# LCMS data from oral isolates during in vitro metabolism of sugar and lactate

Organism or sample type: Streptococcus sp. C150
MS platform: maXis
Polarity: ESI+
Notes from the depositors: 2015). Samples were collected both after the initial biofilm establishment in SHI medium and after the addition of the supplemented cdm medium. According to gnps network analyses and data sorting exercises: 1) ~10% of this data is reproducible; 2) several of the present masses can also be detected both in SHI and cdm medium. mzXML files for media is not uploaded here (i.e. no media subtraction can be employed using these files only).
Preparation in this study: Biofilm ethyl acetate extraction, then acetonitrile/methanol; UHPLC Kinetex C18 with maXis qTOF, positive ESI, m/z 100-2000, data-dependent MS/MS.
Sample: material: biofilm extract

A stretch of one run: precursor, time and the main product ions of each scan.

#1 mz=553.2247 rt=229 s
mz,intensity
553.220,100
327.107,53
245.125,46
551.219,46
307.112,28
325.115,21
309.096,21
261.087,19
264.104,18
371.111,17

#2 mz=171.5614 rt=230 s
mz,intensity
169.056,100
160.052,95
151.047,52
138.059,42
132.003,21
145.064,20
120.046,19
165.089,17
129.057,16
157.012,15

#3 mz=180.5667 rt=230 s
mz,intensity
160.051,100
169.057,88
151.048,50
142.040,34
138.057,25
129.054,21
177.024,17
130.065,14
153.071,13
176.080,12

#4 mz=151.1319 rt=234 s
mz,intensity
135.104,100
151.130,40
134.096,26
120.082,16
136.106,12
134.943,10
135.128,7
92.023,6
110.974,6
91.058,6

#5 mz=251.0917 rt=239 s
mz,intensity
251.088,100
165.104,13
213.172,12
216.058,12
123.120,12
164.984,11
133.086,11
156.980,11
160.039,11
184.078,11

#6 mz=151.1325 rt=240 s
mz,intensity
135.103,100
134.095,27
120.080,12
98.973,9
94.064,7
103.964,7
132.002,7
117.051,6
118.063,6
136.131,6

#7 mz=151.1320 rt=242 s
mz,intensity
135.103,100
134.096,58
151.130,36
120.080,23
136.105,13
109.091,8
110.008,8
132.052,7
132.002,7
91.054,7

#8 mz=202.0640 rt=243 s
mz,intensity
130.064,100
180.058,25
189.064,19
191.065,17
144.080,16
147.020,12
171.035,11
186.021,11
116.954,10
178.980,10

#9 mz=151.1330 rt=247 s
mz,intensity
135.104,100
134.095,42
151.129,25
120.080,18
136.107,12
119.071,10
110.009,9
131.926,7
128.017,6
137.034,6

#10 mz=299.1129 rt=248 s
mz,intensity
299.109,100
257.245,18
276.073,15
213.072,13
239.235,12
96.968,11
145.098,11
250.101,11
158.923,10
140.074,9

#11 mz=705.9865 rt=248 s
mz,intensity
644.007,100
645.014,20
602.024,17
665.589,14
481.418,14
319.188,14
705.984,14
625.507,12
622.034,12
664.188,12

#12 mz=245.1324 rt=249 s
mz,intensity
197.127,100
141.103,37
169.132,17
245.128,9
199.134,9
240.057,7
161.017,6
221.080,6
126.079,6
173.045,6

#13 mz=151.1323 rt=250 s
mz,intensity
135.104,100
134.096,30
136.106,20
151.130,17
120.079,11
93.055,7
108.079,7
132.005,6
122.095,5
132.081,5

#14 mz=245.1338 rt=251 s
mz,intensity
197.128,100
169.131,27
165.977,13
170.138,13
120.081,12
105.077,12
101.949,11
228.970,10
176.992,10
225.054,10

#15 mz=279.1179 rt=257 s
mz,intensity
231.112,100
232.116,40
175.085,22
279.119,20
146.056,17
245.060,15
92.060,15
131.046,15
186.086,14
178.906,13

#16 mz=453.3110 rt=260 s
mz,intensity
215.139,100
195.146,76
211.178,56
340.222,55
154.160,46
341.225,42
239.171,33
196.150,30
155.166,28
247.092,23

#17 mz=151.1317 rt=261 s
mz,intensity
135.104,100
134.095,39
151.132,28
136.107,23
120.081,17
132.001,14
120.041,7
133.006,6
107.070,5
119.073,5

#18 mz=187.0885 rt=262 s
mz,intensity
187.086,100
120.045,18
125.095,12
172.057,12
114.956,11
107.085,10
174.067,8
170.062,8
152.062,8
141.061,8

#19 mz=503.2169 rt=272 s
mz,intensity
229.096,100
184.076,97
503.211,71
183.090,47
283.140,27
230.099,27
188.069,22
430.197,17
362.037,14
156.081,14

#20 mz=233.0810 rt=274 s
mz,intensity
149.112,100
189.069,91
157.077,89
152.038,81
172.073,81
195.037,81
192.988,80
117.060,78
112.992,75
172.107,75

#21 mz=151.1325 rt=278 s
mz,intensity
135.104,100
151.130,46
134.097,45
136.108,30
120.080,17
107.074,9
138.086,8
91.053,7
149.061,7
132.004,7

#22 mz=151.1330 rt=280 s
mz,intensity
135.104,100
134.096,40
151.130,27
136.108,19
120.081,7
115.057,6
106.067,5
128.051,5
107.072,5
108.071,5

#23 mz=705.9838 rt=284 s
mz,intensity
644.009,100
645.019,31
602.020,24
478.797,15
622.022,14
382.428,12
391.416,11
382.856,11
493.987,10
453.983,10

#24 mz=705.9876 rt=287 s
mz,intensity
644.009,100
645.010,20
409.362,16
484.090,16
539.095,16
409.894,15
322.142,14
184.067,14
365.975,14
479.015,14

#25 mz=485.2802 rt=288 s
mz,intensity
132.081,100
241.153,81
257.131,66
485.273,62
229.136,45
201.142,44
354.198,25
278.874,19
337.034,18
133.086,16

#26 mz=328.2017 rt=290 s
mz,intensity
328.198,100
285.282,19
285.096,17
326.247,16
311.093,16
160.070,15
309.058,15
110.981,15
242.134,14
325.010,14

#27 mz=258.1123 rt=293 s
mz,intensity
120.081,100
258.109,98
103.052,28
188.140,27
216.137,26
114.091,19
132.085,16
105.070,13
131.075,12
197.136,12

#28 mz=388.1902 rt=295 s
mz,intensity
184.076,100
229.097,92
183.092,47
388.185,43
230.100,20
149.024,19
185.080,16
295.140,15
156.082,14
368.083,13

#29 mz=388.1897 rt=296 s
mz,intensity
184.076,100
229.096,50
345.115,18
183.092,16
185.078,16
156.083,15
231.105,15
130.065,13
315.166,12
220.953,12

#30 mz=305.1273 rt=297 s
mz,intensity
305.123,100
108.054,42
211.109,37
217.109,37
263.112,35
136.074,31
141.098,25
169.097,24
239.082,24
146.034,23

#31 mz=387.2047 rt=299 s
mz,intensity
229.097,100
184.075,35
230.101,18
183.089,17
229.133,16
147.070,13
307.126,13
196.078,12
243.915,12
244.938,12

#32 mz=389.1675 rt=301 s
mz,intensity
389.166,100
229.096,35
318.985,32
360.279,29
361.133,25
370.152,25
224.068,24
358.950,24
358.014,23
367.969,23

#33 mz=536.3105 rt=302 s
mz,intensity
326.206,100
229.154,71
327.207,38
278.024,20
308.160,19
452.146,17
126.054,16
321.154,16
309.205,16
213.137,16

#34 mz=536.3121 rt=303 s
mz,intensity
326.206,100
229.155,23
327.208,12
230.157,9
231.165,8
313.042,8
321.043,8
115.051,8
377.196,8
183.115,8

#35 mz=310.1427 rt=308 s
mz,intensity
179.044,100
151.050,77
196.088,53
140.032,45
122.024,37
132.103,13
178.957,11
169.071,11
166.082,10
246.058,10

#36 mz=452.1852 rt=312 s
mz,intensity
452.182,100
98.096,9
225.068,9
338.124,8
339.104,8
415.660,8
246.036,8
211.189,8
244.064,8
253.094,8

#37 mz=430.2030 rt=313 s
mz,intensity
229.153,100
299.106,72
174.057,35
430.202,29
230.159,22
412.198,21
223.089,13
273.941,13
230.011,12
272.112,12

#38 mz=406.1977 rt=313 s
mz,intensity
406.194,100
307.122,41
308.125,17
319.195,14
326.220,10
162.052,10
280.938,10
319.690,10
355.122,10
120.079,9

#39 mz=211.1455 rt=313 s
mz,intensity
125.981,100
123.025,96
143.995,96
209.115,94
179.002,93
165.007,87
112.023,86
177.077,83
198.011,82
151.075,79

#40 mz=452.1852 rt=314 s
mz,intensity
452.181,100
339.098,13
359.252,10
205.099,10
209.080,9
286.978,9
138.054,9
242.044,8
341.091,8
272.161,8

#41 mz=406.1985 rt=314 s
mz,intensity
307.127,100
280.931,39
248.151,29
173.072,27
379.142,27
116.076,26
207.114,26
275.006,26
181.090,26
333.242,26

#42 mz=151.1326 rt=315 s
mz,intensity
135.104,100
134.096,33
151.131,16
136.107,16
120.080,10
132.002,7
110.974,6
95.072,5
104.032,5
133.017,5

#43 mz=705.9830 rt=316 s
mz,intensity
644.011,100
645.022,17
705.981,15
409.971,14
622.034,13
405.482,12
605.437,12
346.175,11
334.092,10
506.016,10

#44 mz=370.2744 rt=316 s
mz,intensity
247.934,100
349.007,92
328.020,88
258.963,74
340.004,70
100.989,68
338.995,68
360.019,63
327.753,60
121.027,60

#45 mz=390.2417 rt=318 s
mz,intensity
390.238,100
277.153,60
188.143,47
184.073,37
229.096,32
273.159,27
120.081,25
132.084,21
183.094,20
130.064,19

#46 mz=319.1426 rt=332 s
mz,intensity
319.139,100
231.122,32
163.062,23
146.034,20
135.065,17
277.133,15
136.069,12
108.058,12
150.066,12
186.097,12

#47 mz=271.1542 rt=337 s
mz,intensity
155.081,100
170.965,88
175.033,82
199.147,82
92.056,81
169.094,81
182.975,78
127.053,77
184.973,77
216.023,76

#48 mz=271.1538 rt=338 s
mz,intensity
271.151,100
133.040,10
210.952,10
148.973,9
186.932,9
139.059,9
160.927,8
163.090,8
169.086,8
233.976,8

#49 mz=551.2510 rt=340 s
mz,intensity
551.248,100
438.159,40
341.113,28
420.147,27
364.197,24
533.230,23
295.101,23
323.100,20
305.082,17
279.112,17

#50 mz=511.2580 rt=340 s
mz,intensity
255.111,100
283.108,95
227.119,62
130.064,41
256.116,29
380.161,27
228.118,20
230.155,16
446.728,14
229.153,13

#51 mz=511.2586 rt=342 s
mz,intensity
227.116,100
255.110,50
283.106,44
229.155,28
256.115,18
228.118,12
511.255,11
326.893,11
280.141,11
160.039,11

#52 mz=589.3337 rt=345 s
mz,intensity
243.078,100
244.081,21
229.156,17
326.210,17
236.136,17
168.156,16
275.061,16
327.208,16
498.123,16
338.996,15

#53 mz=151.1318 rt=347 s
mz,intensity
135.104,100
151.131,43
134.096,21
136.105,9
120.080,8
107.074,5
106.070,4
128.987,4
93.055,3
95.072,3

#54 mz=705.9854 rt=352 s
mz,intensity
644.014,100
645.007,21
617.145,18
602.016,17
665.199,16
383.861,16
460.294,16
449.867,15
539.312,15
519.989,14

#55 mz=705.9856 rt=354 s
mz,intensity
644.010,100
645.018,18
356.188,14
617.144,14
146.058,12
402.314,11
517.130,11
608.404,10
478.911,10
524.537,10

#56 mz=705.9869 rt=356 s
mz,intensity
644.007,100
705.985,29
600.487,12
365.180,12
635.541,12
469.325,11
397.039,11
471.034,11
613.342,11
645.994,11

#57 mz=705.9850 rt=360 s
mz,intensity
644.009,100
645.008,18
705.981,16
196.002,13
382.903,13
282.090,13
280.135,12
481.977,12
601.814,12
263.030,11

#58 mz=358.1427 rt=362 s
mz,intensity
253.097,100
340.126,80
358.140,66
295.109,39
254.101,35
296.114,29
298.119,24
267.119,21
225.103,21
313.115,21

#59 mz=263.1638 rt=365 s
mz,intensity
263.162,100
145.103,35
104.982,34
246.942,26
177.952,24
261.129,23
127.040,23
131.087,21
179.959,20
110.970,19

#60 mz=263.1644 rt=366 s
mz,intensity
263.163,100
261.128,11
219.020,9
115.053,9
93.074,8
185.132,8
260.901,7
179.103,7
243.114,7
171.041,7

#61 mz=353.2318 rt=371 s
mz,intensity
353.229,100
278.930,9
328.658,9
121.104,8
299.202,8
336.253,8
307.161,8
331.113,7
152.038,7
235.888,7

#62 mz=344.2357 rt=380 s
mz,intensity
299.213,100
344.232,48
327.201,34
266.177,18
314.682,17
173.079,16
300.210,15
309.188,15
301.188,14
311.677,14

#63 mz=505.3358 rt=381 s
mz,intensity
505.334,100
209.098,16
343.105,13
377.045,13
338.157,11
486.651,10
412.752,10
310.123,10
216.076,9
389.171,9

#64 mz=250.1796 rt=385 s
mz,intensity
207.112,100
250.176,87
173.048,21
186.117,20
238.039,20
112.036,18
94.025,17
159.041,17
189.099,17
196.923,17

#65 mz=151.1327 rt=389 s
mz,intensity
135.105,100
134.096,38
136.108,19
151.131,18
120.082,14
137.110,3
134.130,3
110.010,3
113.956,3
91.056,3

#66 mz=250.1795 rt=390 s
mz,intensity
250.178,100
214.129,10
91.056,10
184.064,10
228.959,9
124.012,8
153.026,8
232.860,8
149.058,8
176.072,7

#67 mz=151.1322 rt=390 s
mz,intensity
135.104,100
134.096,33
151.132,20
136.106,12
120.080,9
121.085,6
118.061,6
132.004,5
91.058,4
135.142,3

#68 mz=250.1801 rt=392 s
mz,intensity
250.178,100
203.084,10
229.100,9
237.060,9
161.098,9
193.038,9
123.116,9
206.064,9
186.233,7
162.057,7

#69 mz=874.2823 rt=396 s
mz,intensity
874.273,100
872.272,25
367.881,16
665.077,15
778.161,15
731.134,15
651.174,14
774.197,14
382.128,14
811.187,14

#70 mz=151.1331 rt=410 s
mz,intensity
135.104,100
134.096,40
151.131,27
120.080,14
136.107,12
121.082,4
103.055,3
119.073,3
101.953,3
115.986,3

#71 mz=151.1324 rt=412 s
mz,intensity
135.104,100
134.096,39
151.131,21
136.106,16
120.081,7
95.078,3
149.125,3
148.112,3
106.065,2
97.996,2

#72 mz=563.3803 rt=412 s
mz,intensity
563.376,100
532.608,20
297.988,19
452.234,17
497.821,17
363.937,15
320.120,15
474.817,15
434.857,14
439.405,14

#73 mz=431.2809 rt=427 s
mz,intensity
431.277,100
281.088,12
289.118,11
367.072,10
393.873,10
222.973,10
339.113,10
406.264,10
239.873,9
324.225,9

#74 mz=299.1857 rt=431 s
mz,intensity
299.183,100
107.084,12
257.252,9
236.950,8
240.236,7
276.116,6
107.968,6
216.925,6
250.977,6
227.918,6

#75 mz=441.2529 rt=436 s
mz,intensity
298.175,100
441.247,36
169.076,36
299.178,22
240.157,10
371.712,9
170.083,9
351.419,9
255.150,8
144.078,8

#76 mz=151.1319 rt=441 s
mz,intensity
135.104,100
134.097,31
151.130,27
136.107,18
120.079,14
106.063,4
107.073,4
148.109,4
120.100,3
122.095,2

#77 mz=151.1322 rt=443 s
mz,intensity
135.105,100
134.096,37
151.129,18
120.082,13
136.107,6
133.847,3
132.004,2
117.070,2
121.089,2
108.085,2

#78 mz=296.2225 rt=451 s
mz,intensity
296.220,100
257.248,22
137.944,15
182.980,14
193.118,14
106.026,13
149.090,12
169.060,12
214.915,12
268.187,12

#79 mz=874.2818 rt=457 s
mz,intensity
874.280,100
251.201,32
513.520,21
507.858,19
683.822,19
814.398,18
657.625,18
765.841,17
504.956,17
547.556,17

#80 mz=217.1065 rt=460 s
mz,intensity
217.104,100
193.001,24
206.092,16
174.991,16
107.053,15
172.998,15
194.006,15
91.056,15
135.116,12
168.066,12

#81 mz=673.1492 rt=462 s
mz,intensity
616.173,100
673.141,45
646.132,36
617.175,29
557.163,27
615.166,23
558.163,18
587.123,17
540.098,16
543.142,14

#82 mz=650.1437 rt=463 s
mz,intensity
650.135,100
616.172,55
648.158,47
555.139,30
509.153,27
589.131,26
592.129,25
614.169,25
527.147,23
577.098,20

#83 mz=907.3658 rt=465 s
mz,intensity
616.175,100
617.177,45
618.183,13
614.180,9
557.162,4
615.189,3
619.187,3
907.356,3
618.244,2
558.157,2

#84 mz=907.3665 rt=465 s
mz,intensity
616.175,100
617.178,54
618.184,15
614.177,6
557.161,5
672.134,4
558.177,4
614.723,3
768.112,3
619.173,3

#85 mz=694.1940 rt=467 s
mz,intensity
616.174,100
617.179,49
557.160,18
618.172,13
615.172,12
558.163,10
614.185,10
660.151,9
652.124,8
651.156,7

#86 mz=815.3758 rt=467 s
mz,intensity
616.172,100
617.175,43
618.180,17
439.414,10
503.048,9
682.101,8
742.180,7
446.143,7
507.436,7
664.656,7

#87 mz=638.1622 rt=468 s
mz,intensity
635.154,100
616.175,91
617.177,68
635.645,47
636.151,40
638.154,30
636.654,23
622.018,20
618.176,17
578.766,16

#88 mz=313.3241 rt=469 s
mz,intensity
313.321,100
147.121,17
226.110,15
149.059,12
269.143,12
237.186,12
296.177,12
142.155,12
224.921,12
172.172,12

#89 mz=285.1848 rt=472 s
mz,intensity
285.181,100
229.122,13
214.123,12
113.064,12
283.174,11
212.009,11
244.114,11
245.126,10
242.965,10
168.055,9

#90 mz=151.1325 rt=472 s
mz,intensity
135.104,100
134.097,30
151.131,29
136.107,19
120.077,7
132.005,3
122.092,3
132.105,3
119.075,3
121.085,2

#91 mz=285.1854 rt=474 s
mz,intensity
285.182,100
213.920,13
163.144,12
267.194,11
179.103,11
228.956,11
230.050,11
162.996,10
283.208,10
166.999,10

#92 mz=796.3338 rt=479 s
mz,intensity
616.175,100
617.178,70
557.162,19
390.122,12
452.789,12
618.181,11
466.321,10
552.162,10
499.181,10
553.178,10

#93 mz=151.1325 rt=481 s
mz,intensity
135.104,100
134.096,42
151.131,34
136.107,18
120.082,17
122.096,6
106.062,5
132.003,3
139.073,3
110.974,3

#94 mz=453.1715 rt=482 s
mz,intensity
428.251,100
172.062,92
235.956,90
247.074,79
359.253,79
405.129,79
97.996,76
165.030,75
137.120,71
348.066,71

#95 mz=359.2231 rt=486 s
mz,intensity
359.220,100
357.198,10
299.162,5
339.743,5
329.077,5
282.883,4
328.684,4
357.278,4
188.104,4
309.034,4

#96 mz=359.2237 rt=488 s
mz,intensity
359.220,100
357.203,15
357.060,7
240.974,7
357.109,6
250.968,6
238.863,6
203.873,6
224.995,6
137.127,5

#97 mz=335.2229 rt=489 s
mz,intensity
95.063,100
259.117,91
207.139,87
297.189,84
242.032,82
139.075,80
148.888,80
197.085,80
289.214,79
233.158,78

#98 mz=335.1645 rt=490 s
mz,intensity
335.161,100
333.213,11
185.135,9
158.062,8
317.204,8
227.089,7
261.222,7
246.961,7
183.921,7
275.199,6

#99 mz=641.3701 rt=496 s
mz,intensity
641.365,100
199.020,31
639.334,22
309.121,20
120.046,19
253.978,18
343.175,18
521.138,18
544.148,18
615.202,17

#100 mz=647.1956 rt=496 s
mz,intensity
644.010,100
645.011,25
632.158,11
645.175,8
644.357,8
306.959,8
614.157,7
259.081,6
531.135,6
634.193,6

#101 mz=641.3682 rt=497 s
mz,intensity
641.364,100
465.335,11
376.188,10
256.924,9
602.021,9
123.008,8
233.155,8
273.026,8
543.002,8
388.198,8

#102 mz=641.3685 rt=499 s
mz,intensity
641.364,100
582.521,43
465.397,32
250.177,31
445.862,27
468.873,27
552.143,27
595.504,27
349.132,26
529.838,26

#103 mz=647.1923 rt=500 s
mz,intensity
644.009,100
645.011,37
631.158,12
603.166,9
517.329,9
558.142,8
528.789,8
607.599,7
393.178,7
555.126,7

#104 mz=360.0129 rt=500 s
mz,intensity
358.280,100
321.008,92
346.082,91
179.063,83
300.974,80
101.951,76
338.996,75
300.187,73
358.234,73
264.870,72

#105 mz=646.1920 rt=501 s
mz,intensity
644.010,100
646.185,10
631.162,7
572.140,5
642.262,4
414.501,4
624.169,4
330.210,4
496.140,4
402.143,4

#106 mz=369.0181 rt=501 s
mz,intensity
338.998,100
346.082,77
337.083,63
326.041,47
329.005,47
348.002,47
359.241,46
147.020,45
228.914,44
306.998,43

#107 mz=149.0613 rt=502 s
mz,intensity
135.104,100
134.096,43
120.080,11
136.106,6
149.060,5
124.015,5
122.097,4
105.033,3
121.031,3
133.895,3

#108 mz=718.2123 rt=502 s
mz,intensity
632.171,100
658.185,89
659.198,55
337.105,45
570.123,34
572.173,31
573.149,27
616.153,27
660.179,26
574.161,25

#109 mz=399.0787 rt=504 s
mz,intensity
399.074,100
160.988,25
371.076,22
197.008,19
267.050,18
178.997,15
295.978,13
339.065,13
379.038,13
358.984,12

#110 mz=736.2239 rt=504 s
mz,intensity
718.201,100
658.180,79
337.104,44
719.212,42
659.179,42
633.171,30
632.169,29
438.059,16
338.113,14
630.186,14

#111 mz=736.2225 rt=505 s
mz,intensity
718.206,100
658.185,96
659.187,52
632.175,47
633.167,33
719.204,31
425.282,27
660.188,18
599.166,17
338.104,15

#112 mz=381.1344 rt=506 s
mz,intensity
149.061,100
331.213,42
313.207,30
342.015,30
342.227,30
357.203,29
350.011,28
331.022,27
347.183,27
360.026,27

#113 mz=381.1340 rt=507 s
mz,intensity
381.130,100
365.320,13
316.081,8
366.093,8
173.061,8
317.091,8
346.075,7
310.982,7
337.912,7
254.934,7

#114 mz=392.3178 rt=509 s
mz,intensity
349.006,100
348.932,57
358.014,56
346.082,55
373.964,55
339.920,53
217.917,52
296.061,52
298.910,52
240.018,51

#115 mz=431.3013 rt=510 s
mz,intensity
431.297,100
238.946,17
208.118,16
136.922,14
369.177,14
270.988,14
315.074,14
370.210,14
154.935,13
167.084,13

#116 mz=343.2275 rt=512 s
mz,intensity
343.223,100
341.203,19
325.211,14
259.164,13
284.965,13
209.121,11
151.109,11
256.895,11
131.000,10
249.036,10

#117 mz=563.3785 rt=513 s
mz,intensity
563.378,100
502.102,19
546.942,16
349.144,14
356.248,14
455.936,13
107.963,13
259.162,13
135.003,13
308.251,12

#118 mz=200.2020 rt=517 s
mz,intensity
200.200,100
128.950,18
176.983,8
160.945,6
101.949,6
140.959,6
177.992,6
137.134,5
142.975,5
104.943,5
